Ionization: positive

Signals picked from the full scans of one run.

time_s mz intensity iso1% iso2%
971 576.552 3.2e1 - -
971 581.582 2.9e1 - -
971 526.546 2.5e1 - -
971 546.510 1.9e1 - -
971 506.495 1.5e1 - -
971 217.117 1.5e1 - -
971 141.957 1.5e1 - -
971 482.481 1.2e1 - -
972 607.601 3.2e1 - -
972 565.556 3.1e1 - -
972 593.569 2.4e1 - -
972 666.703 1.3e1 - -
972 511.508 1.2e1 - -
972 646.634 3.1e1 - -
972 560.529 2.4e1 - -
972 551.542 2.0e1 - -
972 677.696 1.6e1 - -
972 696.673 1.5e1 - -
972 149.025 1.4e1 - -
972 229.142 1.1e1 - -
972 452.416 7.6e0 - -
973 548.525 2.7e1 - -
973 595.594 2.6e1 - -
973 273.169 2.2e1 - -
973 533.486 1.3e1 - -
973 105.955 1.1e1 - -
973 703.688 1.0e1 - -
973 101.511 8.1e0 - -
973 102.131 2.8e1 - -
973 684.657 1.6e1 - -
973 651.655 1.6e1 - -
973 663.479 1.1e1 - -
973 736.740 9.1e0 - -
973 760.750 7.1e0 - -
974 616.593 3.0e1 - -
974 658.634 2.3e1 - -
974 657.616 1.6e1 - -
974 848.766 6.4e0 - -
974 632.626 3.4e1 - -
974 586.536 1.8e1 - -
974 113.016 1.5e1 - -
974 597.592 1.4e1 - -
974 486.503 1.1e1 - -
974 514.538 1.0e1 - -
975 630.610 2.5e1 - -
975 537.522 2.3e1 - -
975 532.500 1.5e1 - -
975 570.477 1.5e1 - -
975 643.610 1.4e1 - -
975 101.507 9.1e0 - -
975 604.594 3.3e1 - -
975 635.170 3.3e1 - -
975 273.175 2.9e1 - -
975 647.623 2.6e1 - -
975 605.584 2.4e1 - -
975 560.514 2.0e1 - -
975 522.517 2.0e1 - -
975 525.517 1.5e1 - -
976 140.997 2.7e1 - -
976 575.524 2.0e1 - -
976 547.506 1.8e1 - -
976 629.191 1.8e1 - -
976 629.577 1.5e1 - -
976 559.507 1.4e1 - -
976 663.639 1.8e1 - -
976 215.133 1.8e1 - -
977 590.566 3.7e1 - -
977 336.329 1.8e1 - -
977 393.307 1.1e1 - -
977 608.625 3.7e1 - -
977 551.533 1.9e1 - -
977 671.627 1.3e1 - -
978 646.631 3.2e1 - -
978 602.561 2.7e1 - -
978 526.544 2.1e1 - -
978 556.572 1.9e1 - -
978 601.553 1.5e1 - -
978 851.722 8.1e0 - -
978 610.636 3.3e1 - -
978 660.655 2.9e1 - -
978 595.603 2.6e1 - -
978 157.088 1.2e1 - -
979 522.505 2.8e1 - -
979 520.497 1.6e1 - -
979 186.989 1.5e1 - -
979 149.936 1.2e1 - -
979 101.011 5.1e0 - -
979 111.525 2.5e1 - -
979 609.612 2.5e1 - -
979 103.959 2.4e1 - -
979 699.635 1.6e1 - -
979 600.538 1.6e1 - -
979 112.090 9.1e0 - -
980 579.577 3.7e1 - -
980 594.607 3.6e1 - -
980 617.579 2.5e1 - -
980 245.880 1.3e1 - -
980 621.619 3.1e1 - -
980 678.693 2.6e1 - -
980 565.551 2.6e1 - -
980 534.509 2.5e1 - -
980 673.664 1.1e1 - -
980 384.360 9.1e0 - -
980 738.717 5.5e0 - -
980 199.184 5.1e0 - -
981 184.991 3.7e1 - -
981 573.530 1.9e1 - -
981 453.804 1.6e1 - -
981 512.515 1.6e1 - -
981 391.281 1.5e1 - -
981 927.256 1.2e1 - -
981 620.621 3.6e1 - -
981 636.644 3.1e1 - -
981 568.596 3.1e1 45 -
981 217.119 1.3e1 - -
981 113.019 1.3e1 - -
982 664.682 2.9e1 - -
982 136.023 1.6e1 - -
982 509.483 1.2e1 - -
982 582.590 3.5e1 - -
982 607.597 2.8e1 - -
982 676.682 2.7e1 - -
982 560.527 1.7e1 - -
983 564.560 3.5e1 - -
983 630.605 3.1e1 - -
983 688.669 1.8e1 - -
983 542.571 1.4e1 - -
983 645.614 2.3e1 - -
983 572.508 1.8e1 - -
984 550.539 3.0e1 - -
984 623.616 2.9e1 - -
984 111.522 1.9e1 - -
984 512.533 1.7e1 - -
984 250.183 8.4e0 - -
984 619.454 8.1e0 - -
984 852.698 6.1e0 - -
984 603.564 2.0e1 - -
984 551.537 2.0e1 - -
984 615.566 2.0e1 - -
984 696.677 1.6e1 - -
984 102.093 1.4e1 - -
984 541.560 1.1e1 - -
985 622.637 3.7e1 - -
985 600.565 2.2e1 - -
985 638.222 2.0e1 - -
985 497.493 1.1e1 - -
985 105.957 1.0e1 - -
985 626.209 9.1e0 - -
985 165.994 6.7e0 - -
985 647.615 3.2e1 - -
985 576.560 3.2e1 - -
985 406.333 2.6e1 - -
985 629.586 1.9e1 - -
985 599.568 1.7e1 - -
985 718.728 1.7e1 - -
985 496.473 1.3e1 - -
986 562.544 2.8e1 - -
986 217.110 1.9e1 - -
986 686.659 1.5e1 - -
986 500.526 6.3e0 - -
986 612.199 3.6e1 - -
986 616.587 2.9e1 - -
986 497.369 7.1e0 - -
987 609.603 2.8e1 - -
987 605.586 2.7e1 - -
987 709.676 1.8e1 - -
987 526.540 1.7e1 - -
987 744.678 1.4e1 - -
987 577.581 1.4e1 - -
987 624.216 2.6e1 - -
987 661.672 1.3e1 - -
987 100.014 1.0e1 - -
988 620.615 3.7e1 - -
988 103.959 2.8e1 - -
988 111.524 1.7e1 - -
988 700.704 1.4e1 - -
988 147.942 1.3e1 - -
988 497.506 6.1e0 - -
988 315.180 5.7e0 - -
988 582.597 3.1e1 - -
988 596.616 2.9e1 - -
988 617.572 2.6e1 - -
988 406.345 2.3e1 - -
988 623.637 2.1e1 - -
988 679.688 1.1e1 - -
989 718.712 1.9e1 - -
989 453.779 1.0e1 - -
989 186.989 1.0e1 - -
989 635.637 3.1e1 - -
989 536.524 2.9e1 - -
989 138.981 6.1e0 - -
989 142.095 6.1e0 - -
990 538.542 2.7e1 - -
990 650.658 2.7e1 - -
990 510.508 2.1e1 - -
990 644.613 2.1e1 - -
990 722.651 1.3e1 - -
990 331.213 1.2e1 - -
990 752.477 3.1e0 - -
990 591.574 2.2e1 - -
990 143.966 2.0e1 - -
990 659.612 1.8e1 - -
990 570.603 1.5e1 - -
990 526.437 1.4e1 - -
990 113.012 5.1e0 - -
991 628.572 2.2e1 - -
991 678.681 2.2e1 - -
991 631.591 2.4e1 - -
991 217.109 2.1e1 - -
991 546.508 2.0e1 - -
991 663.661 2.0e1 - -
992 634.628 2.9e1 - -
992 612.195 2.4e1 - -
992 539.538 2.3e1 - -
992 595.607 2.1e1 - -
992 561.519 1.2e1 - -
992 301.159 9.1e0 - -
992 564.551 2.9e1 - -
992 569.591 1.6e1 - -
992 506.478 9.1e0 - -
992 112.520 8.1e0 - -
993 548.519 1.7e1 - -
993 696.646 1.7e1 - -
993 611.633 1.7e1 - -
993 522.520 1.5e1 - -
993 646.627 3.0e1 - -
993 526.548 2.0e1 - -
993 589.539 2.0e1 - -
993 184.989 2.0e1 - -
993 597.621 2.0e1 - -
993 563.539 1.9e1 - -
993 683.610 1.1e1 - -
994 549.519 1.9e1 - -
994 675.651 1.6e1 - -
994 112.091 9.1e0 - -
994 540.557 2.9e1 - -
994 182.193 2.7e1 - -
994 140.998 2.2e1 - -
994 665.691 1.8e1 - -
994 600.551 1.6e1 - -
994 561.527 1.4e1 - -
994 557.484 8.8e0 - -
995 716.227 6.1e0 - -
995 476.418 4.1e0 - -
995 606.600 3.6e1 - -
995 593.582 2.3e1 - -
995 583.600 1.8e1 - -
995 696.654 1.7e1 - -
995 484.487 8.5e0 - -
995 752.751 8.1e0 - -
996 634.636 3.2e1 - -
996 692.695 2.0e1 - -
996 141.002 1.8e1 - -
996 599.527 1.6e1 - -
996 563.531 1.6e1 - -
996 582.589 3.2e1 - -
996 552.552 3.0e1 - -
996 624.654 2.4e1 - -
997 677.664 1.9e1 - -
997 171.148 8.3e0 - -
997 637.651 2.0e1 - -
997 170.098 1.0e1 - -
997 769.682 7.1e0 - -
998 103.960 2.8e1 - -
998 605.582 2.8e1 - -
998 143.963 1.9e1 - -
998 226.959 1.0e1 - -
999 273.178 2.8e1 - -
999 636.637 2.8e1 - -
999 261.155 2.4e1 - -
999 581.591 2.3e1 - -
999 760.758 1.1e1 - -
999 555.472 9.1e0 - -
999 596.621 2.8e1 - -
999 590.577 2.4e1 - -
999 539.544 1.9e1 - -
999 711.657 1.2e1 - -
999 546.513 1.0e1 - -
999 129.994 9.1e0 - -
1000 576.562 2.8e1 - -
1000 630.612 2.1e1 - -
1000 785.589 9.7e0 - -
1001 610.627 2.6e1 - -
1001 575.532 2.6e1 - -
1001 704.671 1.8e1 - -
1001 533.488 1.3e1 - -
1001 587.532 1.2e1 - -
1001 519.457 1.0e1 - -
1002 580.590 3.5e1 - -
1002 631.598 2.1e1 - -
1002 537.515 1.6e1 - -
1002 273.173 2.8e1 - -
1002 658.629 2.3e1 - -
1003 592.587 3.6e1 - -
1003 567.581 1.9e1 - -
1003 656.618 1.8e1 - -
1003 616.591 3.2e1 - -
1003 623.617 2.3e1 - -
1003 657.594 1.6e1 - -
1003 147.938 1.2e1 - -
1003 100.513 8.1e0 - -
1003 111.525 5.1e0 - -
1004 645.599 2.4e1 - -
1004 536.513 2.0e1 - -
1004 124.093 1.2e1 - -
1004 157.087 9.4e0 - -
1004 610.608 3.3e1 - -
1004 562.534 2.2e1 - -
1004 672.647 1.9e1 - -
1004 700.669 1.5e1 - -
1005 566.578 3.4e1 - -
1005 648.638 3.4e1 - -
1005 512.527 2.0e1 - -
1005 112.092 1.4e1 - -
1005 571.483 1.3e1 - -
1005 698.664 1.2e1 - -
1005 749.703 9.0e0 - -
1005 517.420 7.1e0 - -
1005 568.574 2.8e1 - -
1005 673.645 1.6e1 - -
1005 250.189 1.2e1 - -
1005 679.693 1.1e1 - -
1005 112.116 1.0e1 - -
1006 618.609 3.3e1 - -
1006 579.566 2.4e1 - -
1006 129.991 9.1e0 - -
1006 563.540 2.6e1 - -
1006 583.617 1.7e1 - -
1006 668.623 1.6e1 - -
1006 509.497 1.1e1 - -
1007 226.960 1.3e1 - -
1007 685.657 1.1e1 - -
1007 613.519 1.1e1 - -
1007 826.715 1.1e1 - -
1007 662.657 2.9e1 - -
1007 548.536 1.8e1 - -
1007 518.474 9.1e0 - -
1007 463.411 6.1e0 - -
1008 606.607 3.8e1 - -
1008 623.609 2.3e1 - -
1008 676.682 2.2e1 - -
1008 728.567 8.3e0 - -
1008 414.288 3.7e1 - -
1008 652.677 3.4e1 - -
1008 621.609 2.4e1 - -
1008 541.127 1.2e1 - -
1008 112.088 1.0e1 - -
1009 593.585 3.4e1 - -
1009 590.562 3.0e1 - -
1009 182.192 2.9e1 - -
1009 538.183 2.8e1 - -
1009 602.575 2.4e1 - -
1009 644.616 2.4e1 - -
1009 702.701 1.7e1 - -
1009 526.426 8.1e0 - -
1009 650.642 3.1e1 - -
1009 681.667 1.0e1 - -
1009 100.512 7.0e0 - -
1010 635.632 2.6e1 - -
1010 540.567 2.2e1 - -
1010 657.610 1.7e1 - -
1010 533.477 1.5e1 - -
1010 605.582 3.1e1 - -
1010 215.130 1.6e1 - -
1011 578.572 3.6e1 - -
1011 571.494 2.2e1 - -
1011 649.640 2.2e1 - -
1011 642.610 1.5e1 - -
1011 826.690 9.1e0 - -
1011 624.641 2.3e1 - -
1011 655.594 1.7e1 - -
1012 393.310 3.5e1 - -
1012 273.173 3.2e1 - -
1012 603.572 3.0e1 - -
1012 692.690 2.1e1 - -
1012 563.528 1.9e1 - -
1012 593.450 1.7e1 - -
1012 136.031 1.0e1 - -
1012 564.554 3.6e1 - -
1012 146.984 3.2e1 - -
1012 554.568 2.5e1 - -
1012 621.620 2.3e1 - -
1012 443.344 1.8e1 - -
1013 182.196 2.7e1 - -
1013 548.516 2.0e1 - -
1013 524.523 1.9e1 - -
1013 185.112 9.2e0 - -
1013 274.169 5.1e0 - -
1013 548.526 2.3e1 - -
1013 630.585 2.1e1 - -
1013 149.934 1.1e1 - -
1013 184.985 7.3e0 - -
1014 610.619 3.2e1 - -
1014 624.635 2.4e1 - -
1014 644.625 2.2e1 - -
1014 543.466 1.4e1 - -
1014 732.732 1.4e1 - -
1014 173.080 7.1e0 - -
1014 646.624 3.2e1 - -
1014 687.667 2.0e1 - -
